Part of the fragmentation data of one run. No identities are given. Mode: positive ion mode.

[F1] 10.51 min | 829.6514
ProductMz, rel_int
167.1083, 388
236.1320, 312
282.2865, 318
288.2491, 388
299.0599, 465
317.2075, 305
337.2662, 305
339.1996, 369
353.2640, 286
362.1484, 280
403.2435, 286
413.2633, 535
417.2415, 325
429.3698, 293
439.1928, 344
472.8957, 350
476.5422, 356
499.4574, 286
537.2695, 280
549.3760, 305
553.3010, 579
557.2682, 318
588.4675, 305
589.4703, 547
603.4565, 490
618.4816, 293
702.4191, 299
703.3952, 280
729.4674, 286
738.4114, 286
765.5098, 999
766.5170, 732
817.5655, 414
825.4924, 344
826.7121, 369
827.5179, 605

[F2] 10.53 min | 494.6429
ProductMz, rel_int
137.0602, 76
159.1135, 105
181.0476, 105
226.9482, 390
240.2695, 76
242.2769, 351
243.2802, 83
271.2728, 80
288.7938, 76
312.2901, 78
319.8007, 76
350.8584, 95
357.4081, 80
373.2682, 87
403.3361, 87
404.3199, 80
425.1284, 81
425.3705, 116
445.2876, 112
446.2959, 78
447.3042, 999
448.3044, 196
449.3820, 81
451.3538, 458
452.3586, 419
453.7927, 91
461.3203, 560
462.3274, 223
463.3443, 87
469.3593, 103
470.3746, 116
482.1853, 91
489.7923, 81
491.3874, 173
492.3895, 83
492.5467, 219

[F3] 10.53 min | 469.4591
ProductMz, rel_int
114.0227, 62
184.9077, 48
192.0606, 139
193.0652, 52
207.1724, 54
209.1247, 50
239.2434, 56
241.1803, 52
242.2849, 98
284.8136, 49
305.1259, 48
312.8002, 58
393.3539, 60
401.3084, 58
405.2607, 56
411.0299, 56
424.4537, 43
425.3336, 62
427.2814, 42
428.2772, 58
436.2707, 50
451.3474, 57
452.3610, 57
460.9468, 52
464.5145, 45
466.3130, 67
466.4215, 54
466.5337, 977
466.8268, 128
467.2892, 75
467.3325, 80
467.3647, 72
467.5335, 999
467.6618, 60

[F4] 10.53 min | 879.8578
ProductMz, rel_int
260.0796, 96
281.0580, 150
301.2079, 105
339.1858, 229
441.2060, 275
451.3507, 999
452.3590, 298
469.3639, 139
485.2339, 94
497.3109, 222
498.2359, 116
498.3105, 123
537.2985, 145
538.2949, 94
553.2996, 396
559.3898, 110
575.2791, 134
576.3427, 112
583.2558, 105
584.2552, 128
599.2071, 150
636.9246, 105
639.3979, 105
767.3633, 191
768.4374, 108
792.5353, 108
807.5295, 155
809.5388, 264
810.5380, 121
811.5507, 99
831.5198, 388
832.5181, 188
833.5164, 101
877.4606, 163
877.5120, 141
877.5754, 137

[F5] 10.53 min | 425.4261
ProductMz, rel_int
107.0852, 468
109.1067, 521
137.1301, 425
139.1462, 425
143.0869, 468
145.1030, 510
146.0707, 446
151.0746, 659
160.9588, 489
173.0934, 436
173.1339, 956
175.1073, 436
179.9488, 446
185.1270, 446
197.1317, 425
199.1513, 606
200.2481, 425
201.2066, 436
211.1463, 446
213.1483, 446
221.1463, 414
225.1774, 659
229.1605, 436
247.2475, 510
283.3546, 425
285.1462, 542
300.7341, 478
303.2760, 510
320.0071, 446
354.8432, 510
385.2433, 457
404.7521, 478
405.1646, 542
405.3329, 468
411.3568, 999
422.3456, 553

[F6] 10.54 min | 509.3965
ProductMz, rel_int
127.0481, 310
142.0699, 257
163.0027, 216
169.0577, 234
215.0833, 222
226.9457, 234
230.0395, 999
231.0230, 298
242.0340, 222
286.9469, 245
306.8909, 222
335.2571, 240
360.7756, 263
373.1609, 269
381.2035, 245
392.4558, 228
414.2517, 251
429.3775, 222
441.4234, 257
445.3329, 228
449.3777, 216
466.3459, 234
467.2660, 275
467.3374, 245
471.3682, 280
471.7980, 275
473.4073, 269
489.4400, 234
490.3253, 234
491.3872, 222
493.5651, 216
494.3656, 216
505.3013, 257
507.3090, 602
507.3506, 532
507.3904, 981

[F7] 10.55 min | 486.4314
ProductMz, rel_int
135.1128, 73
156.0686, 63
157.0671, 78
172.0037, 84
201.0462, 55
207.9297, 78
208.0560, 999
209.0606, 182
209.1568, 67
211.0953, 72
216.9171, 66
251.1528, 57
263.0798, 72
305.1683, 52
314.2737, 60
323.8425, 54
354.0646, 60
375.2018, 40
420.2401, 60
424.1820, 52
441.2194, 58
442.3027, 81
444.3265, 66
462.3373, 54
465.5242, 46
483.3887, 61
483.5336, 349
484.3462, 76
484.5218, 70
484.5839, 54

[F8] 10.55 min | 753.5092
ProductMz, rel_int
107.0875, 94
135.1128, 94
173.0492, 104
238.1156, 100
243.2217, 94
249.1479, 94
263.0540, 90
275.1283, 119
285.0225, 94
293.1774, 174
313.2703, 90
314.2794, 257
317.1768, 98
335.2760, 138
341.2101, 92
415.2576, 117
417.2351, 104
447.2649, 104
481.1425, 163
497.1490, 771
498.1567, 234
499.1470, 999
500.1489, 174
501.1505, 140
508.3218, 90
577.4083, 98
589.4687, 157
673.4601, 90
702.5219, 90
710.3888, 180
734.0836, 94
734.5851, 102
749.4321, 123
749.4946, 104
751.3803, 192
751.5360, 217

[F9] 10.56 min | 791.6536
ProductMz, rel_int
117.0711, 282
124.0959, 324
226.9506, 239
243.0790, 425
294.1418, 308
303.2592, 244
311.2408, 287
313.1705, 218
329.1690, 250
338.1169, 260
339.1936, 223
343.1007, 244
417.2877, 260
446.3338, 255
448.1519, 244
454.2558, 308
483.3362, 223
495.2940, 292
497.3136, 601
515.2819, 244
522.5832, 244
522.9308, 287
523.3190, 563
537.3185, 383
537.3729, 255
573.0950, 244
573.3380, 229
574.7636, 329
601.2800, 271
618.5532, 234
681.4834, 271
695.3301, 276
710.4243, 276
747.4126, 239
789.5069, 999
789.8620, 239

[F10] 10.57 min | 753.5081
ProductMz, rel_int
135.0815, 135
137.0968, 119
153.1242, 128
153.8096, 123
158.9608, 121
158.9809, 137
239.2385, 147
252.0241, 114
272.1985, 130
276.8277, 116
277.1417, 205
293.1740, 200
313.2752, 189
314.2704, 112
321.1670, 319
335.2536, 270
407.2432, 109
417.2263, 156
425.0870, 126
456.3494, 121
497.1476, 627
498.1608, 182
499.1496, 999
500.1539, 200
501.1553, 154
521.2713, 126
591.4985, 272
592.4971, 163
613.2961, 133
689.4928, 163
711.3710, 233
736.5311, 130
737.5819, 133
750.4908, 175
751.3802, 219
751.5360, 128

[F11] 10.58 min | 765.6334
ProductMz, rel_int
121.1037, 526
141.1254, 798
169.1578, 386
180.1095, 403
185.0408, 421
193.1320, 456
209.0821, 421
253.1975, 491
261.0568, 386
285.1032, 447
325.2390, 473
327.1277, 394
329.2489, 403
343.1519, 412
353.2630, 500
355.0428, 386
417.2310, 394
425.4701, 482
441.0984, 403
469.2674, 430
489.0891, 386
498.8948, 517
509.2812, 684
510.2693, 508
522.5886, 614
525.3958, 412
551.2596, 473
589.4784, 999
589.5425, 614
605.4927, 421
655.2315, 386
697.2734, 482
727.4992, 482
750.5817, 798
763.4890, 570
763.9868, 587

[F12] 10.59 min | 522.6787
ProductMz, rel_int
184.8865, 315
270.3136, 999
271.3157, 318
320.8596, 219
464.5141, 270
519.5694, 216
520.5735, 590

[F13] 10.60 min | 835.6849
ProductMz, rel_int
137.1327, 315
182.0535, 351
226.9502, 821
243.0784, 458
243.9454, 309
301.0945, 642
335.2104, 315
358.2558, 345
371.1659, 428
373.1027, 351
421.2933, 309
480.5490, 392
494.5612, 660
495.5615, 595
497.3045, 309
521.3069, 387
553.2834, 529
554.2969, 380
555.3083, 345
590.4818, 446
595.3497, 345
681.8886, 315
702.8577, 458
705.4234, 689
707.4290, 333
735.4698, 309
747.4594, 999
748.4717, 369
765.5107, 821
767.5261, 708
768.5471, 547
789.4973, 470
794.5402, 351
817.5468, 595
818.5413, 315
833.5701, 363

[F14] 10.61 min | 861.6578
ProductMz, rel_int
169.0956, 103
175.0366, 87
180.2162, 103
192.0300, 98
226.9469, 96
226.9971, 89
239.2254, 89
288.2771, 91
298.8397, 95
301.2353, 100
313.2726, 98
341.1976, 93
388.8581, 89
431.2029, 93
497.2999, 185
498.3143, 105
522.5948, 389
523.5981, 191
524.5997, 109
538.1129, 89
538.3126, 136
550.4326, 91
601.4824, 218
602.4831, 170
715.3603, 89
791.5354, 259
792.5339, 162
793.5435, 999
794.5499, 473
795.5377, 332
800.2946, 91
827.4954, 205
828.4915, 121
830.0221, 93
846.5269, 89
859.5394, 137

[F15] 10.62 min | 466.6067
ProductMz, rel_int
109.1007, 999
127.1539, 448
156.1110, 540
186.1063, 540
199.0200, 471
265.9542, 459
267.1661, 528
270.2453, 413
270.3142, 918
286.1292, 413
325.1370, 459
333.2172, 425
398.1983, 471
401.2698, 425
435.3291, 402
446.3722, 413
461.7562, 505
463.2583, 551
463.2976, 436
463.3354, 563
463.3872, 425
463.7810, 964
464.3078, 402

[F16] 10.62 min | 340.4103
ProductMz, rel_int
200.2065, 848
296.9201, 999
303.3082, 867
323.3274, 697
330.2776, 829
338.3441, 791

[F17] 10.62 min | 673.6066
ProductMz, rel_int
119.0866, 287
131.0862, 306
147.0831, 356
184.1325, 287
186.0738, 256
216.0745, 312
233.0669, 256
243.9426, 287
247.0262, 250
252.8780, 300
257.9347, 293
273.1451, 269
279.1172, 293
319.2224, 293
320.2210, 425
338.2820, 318
345.1537, 275
346.7897, 300
371.9598, 244
397.1744, 244
404.9136, 250
466.8073, 250
477.3051, 331
485.2914, 400
500.5500, 300
540.8668, 287
565.3331, 269
608.4348, 262
627.9286, 256
643.4421, 250
650.6910, 250
669.4675, 412
670.4758, 356
670.6339, 256
671.4870, 999
671.9538, 281

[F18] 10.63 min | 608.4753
ProductMz, rel_int
153.1293, 253
188.9459, 422
192.0248, 253
200.9505, 288
215.1803, 274
224.8826, 309
229.2125, 302
247.0637, 281
249.0508, 267
282.2812, 338
282.3214, 274
283.0876, 295
303.1591, 316
313.2766, 324
315.1956, 288
317.2871, 316
325.2518, 302
327.3367, 309
338.3552, 260
340.2870, 345
380.7425, 302
401.9318, 246
433.3301, 394
457.3281, 253
472.9041, 267
510.5593, 309
519.4196, 253
540.2885, 267
557.5529, 338
561.9975, 274
566.5829, 253
573.4102, 352
587.4671, 302
605.4159, 999
606.9152, 309

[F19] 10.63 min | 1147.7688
ProductMz, rel_int
179.1042, 351
215.1511, 375
226.9464, 578
249.1514, 351
275.1617, 515
317.0602, 476
356.1876, 390
398.1612, 375
415.1673, 414
430.3114, 406
430.9155, 390
440.2215, 414
485.2535, 359
487.2243, 593
523.2773, 351
553.3131, 390
647.2184, 351
685.2975, 406
685.3387, 429
704.4441, 422
735.4330, 382
753.4052, 867
755.3886, 999
756.3915, 460
797.4271, 359
891.3325, 570
892.4409, 429
939.5479, 437
1014.6595, 460
1129.5707, 445
1143.7795, 539
1144.5969, 382
1144.7684, 367
1145.5765, 983
1145.6697, 375
1145.7761, 562

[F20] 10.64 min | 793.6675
ProductMz, rel_int
97.0286, 28
185.0408, 28
226.9473, 30
243.0832, 43
251.1992, 29
297.2389, 27
301.0915, 35
315.0935, 26
329.1753, 27
354.2725, 28
373.1102, 28
385.1847, 33
437.2408, 30
441.2930, 38
457.1982, 43
465.1454, 26
495.2892, 45
496.3018, 44
497.3069, 141
498.3170, 26
509.2641, 47
516.3262, 30
522.5925, 29
537.3016, 121
538.3084, 62
539.3012, 30
590.3568, 26
614.0923, 28
627.4794, 26
681.4214, 30
763.4816, 28
763.9773, 27
774.6413, 28
790.5549, 39
791.5284, 999
793.6694, 35

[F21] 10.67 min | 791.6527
ProductMz, rel_int
150.0930, 157
185.0391, 147
226.9478, 307
229.1427, 222
265.2563, 160
283.2578, 150
285.1768, 160
289.2237, 185
293.1731, 163
301.0796, 166
313.2799, 219
319.2248, 238
368.2607, 150
429.1800, 182
493.3857, 166
495.2904, 441
496.2983, 219
497.3089, 545
498.3071, 307
509.2684, 266
511.2958, 157
520.8754, 166
523.3181, 310
523.5948, 244
524.6122, 210
524.8342, 222
537.3033, 999
538.3007, 254
575.5171, 163
615.5043, 213
630.4872, 254
728.4324, 157
787.5096, 385
788.6046, 297
789.5067, 451
789.6094, 182

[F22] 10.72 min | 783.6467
ProductMz, rel_int
170.0465, 65
239.2345, 61
243.0805, 70
255.0594, 65
304.3134, 64
339.1310, 69
362.9303, 94
397.1422, 126
417.7306, 65
418.1578, 66
430.9135, 84
441.2692, 71
497.3047, 281
498.3099, 102
498.3723, 74
499.3232, 70
514.4146, 88
514.8750, 76
518.3533, 69
525.3059, 113
529.9940, 64
569.3378, 117
653.3845, 874
654.3887, 369
655.3880, 88
656.3926, 107
681.4077, 132
725.4172, 83
737.2297, 65
737.3727, 61
765.5063, 75
766.4971, 103
780.6750, 197
781.4455, 74
781.5432, 999
781.6640, 76

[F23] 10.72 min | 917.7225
ProductMz, rel_int
198.0186, 139
226.9477, 125
307.2644, 164
465.2341, 359
494.5605, 186
495.5734, 208
503.2407, 234
521.2542, 173
522.2463, 161
523.5883, 186
551.2609, 371
552.2719, 286
553.2731, 222
565.2409, 271
566.2460, 254
577.2709, 144
579.2591, 660
580.2614, 484
581.2605, 146
589.2286, 188
591.2552, 203
592.2668, 186
607.2477, 132
608.2504, 171
621.2679, 566
622.2767, 227
637.3093, 239
639.2785, 999
640.2919, 295
653.3813, 186
781.5266, 129
783.5610, 188
784.5361, 139
843.5210, 137
858.5678, 144
915.5930, 381

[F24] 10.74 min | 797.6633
ProductMz, rel_int
158.9631, 66
195.0011, 119
199.0226, 59
214.1524, 56
226.9498, 117
241.1969, 59
251.0457, 61
252.8729, 56
337.2750, 81
351.2657, 77
408.1151, 59
425.1685, 62
431.1288, 67
441.2982, 84
497.3034, 206
498.3105, 78
511.2908, 83
514.2391, 62
515.3725, 80
519.3661, 72
583.2586, 59
598.8903, 64
615.4883, 97
616.4943, 58
681.2967, 64
681.4152, 999
682.4193, 305
695.4407, 103
696.4409, 110
764.0160, 102
768.5000, 61
793.5408, 328
794.5460, 543
795.3934, 66
795.5516, 225
797.6661, 58

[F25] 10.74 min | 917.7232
ProductMz, rel_int
219.0890, 125
301.1180, 112
375.1827, 127
494.5624, 161
495.5682, 129
503.2455, 161
504.2742, 127
522.5995, 197
537.2360, 180
551.2670, 269
552.2710, 465
553.2783, 229
565.2493, 333
566.2455, 204
577.2792, 176
579.2596, 497
580.2619, 456
581.2667, 138
589.2457, 199
590.2428, 110
591.2632, 210
592.2632, 161
607.2493, 291
621.2701, 410
623.2623, 149
637.2959, 433
638.3015, 115
639.2768, 999
640.2828, 276
641.2759, 112
799.5439, 182
830.5698, 149
858.5618, 115
885.5539, 142
886.5503, 110
915.6007, 325

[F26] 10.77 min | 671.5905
ProductMz, rel_int
135.0807, 505
155.0264, 400
185.1223, 515
207.1073, 452
226.9475, 558
266.1848, 505
267.1532, 452
268.9354, 547
273.0861, 463
277.1692, 463
295.2321, 400
311.3076, 463
319.2176, 568
329.2443, 410
350.1407, 410
375.2453, 999
376.2517, 463
380.1837, 442
388.1366, 431
389.1959, 442
394.2926, 400
455.3454, 547
468.9124, 526
494.5622, 505
503.3073, 663
566.8911, 442
608.4203, 442
615.5438, 494
631.2495, 515
640.4396, 421
640.9612, 558
649.1034, 536
668.3943, 410
669.4133, 579
669.4695, 894
669.9868, 631

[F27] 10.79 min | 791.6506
ProductMz, rel_int
101.0389, 113
124.1183, 104
146.1122, 104
150.1399, 106
151.0742, 117
279.2305, 102
317.2054, 232
355.3059, 106
371.1623, 117
372.2020, 113
392.2722, 113
438.1617, 108
456.8307, 108
465.1411, 119
476.3365, 104
495.5764, 111
497.3091, 999
498.3083, 139
498.9045, 102
509.3958, 111
511.2851, 119
522.5919, 137
523.3255, 360
591.4731, 117
611.4727, 241
615.4928, 139
619.5547, 106
629.4598, 128
641.4705, 117
658.8112, 115
681.4382, 128
787.5425, 108
788.5158, 135
788.6043, 254
789.4890, 259
789.5290, 190

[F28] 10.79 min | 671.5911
ProductMz, rel_int
153.1294, 388
199.0960, 374
202.0468, 302
221.1088, 295
244.1045, 309
292.2003, 302
319.2240, 870
320.2220, 359
335.2148, 359
338.0884, 338
347.1125, 367
353.2383, 309
375.2499, 575
376.2516, 309
400.9155, 316
401.1945, 295
419.9311, 331
447.3360, 338
455.3433, 424
485.2949, 309
501.3656, 352
503.3110, 999
517.2997, 324
583.2549, 439
603.3557, 302
611.4481, 309
613.4453, 345
615.3615, 302
630.0704, 352
633.5167, 367
640.4360, 352
640.9263, 324
640.9652, 395
668.4446, 345
669.4633, 561
669.9652, 640

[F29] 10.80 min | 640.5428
ProductMz, rel_int
132.0839, 947
139.1093, 775
214.1572, 844
226.9616, 758
231.0966, 740
235.1315, 637
245.1378, 758
263.1514, 672
270.1313, 809
271.1195, 740
311.2935, 913
330.1514, 775
387.2160, 844
402.3073, 706
407.3524, 775
506.3283, 758
566.9103, 723
569.2983, 740
571.0686, 895
592.0395, 844
599.1495, 930
599.4241, 809
606.3853, 775
608.5188, 861
635.1757, 637
637.3346, 723
637.4114, 827
637.8504, 827
637.9573, 706
638.3636, 723
638.4538, 913
638.7567, 999

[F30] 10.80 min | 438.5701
ProductMz, rel_int
176.0864, 730
211.2519, 922
235.2444, 846
270.3112, 692
301.0530, 769
306.8992, 788
339.3336, 711
358.9236, 846
371.1646, 826
381.1041, 730
391.2166, 942
394.2612, 730
400.3300, 999
419.9882, 769
436.1936, 692

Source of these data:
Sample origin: Cyanobacteria
Acquired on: maXis
Study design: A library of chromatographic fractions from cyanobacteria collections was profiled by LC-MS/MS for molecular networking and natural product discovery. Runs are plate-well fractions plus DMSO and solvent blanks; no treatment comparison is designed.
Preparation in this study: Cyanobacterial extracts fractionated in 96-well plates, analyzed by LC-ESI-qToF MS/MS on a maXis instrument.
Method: LC-ESI-qToF MS/MS, maXis
Dataset: Cyanobacteria
Repository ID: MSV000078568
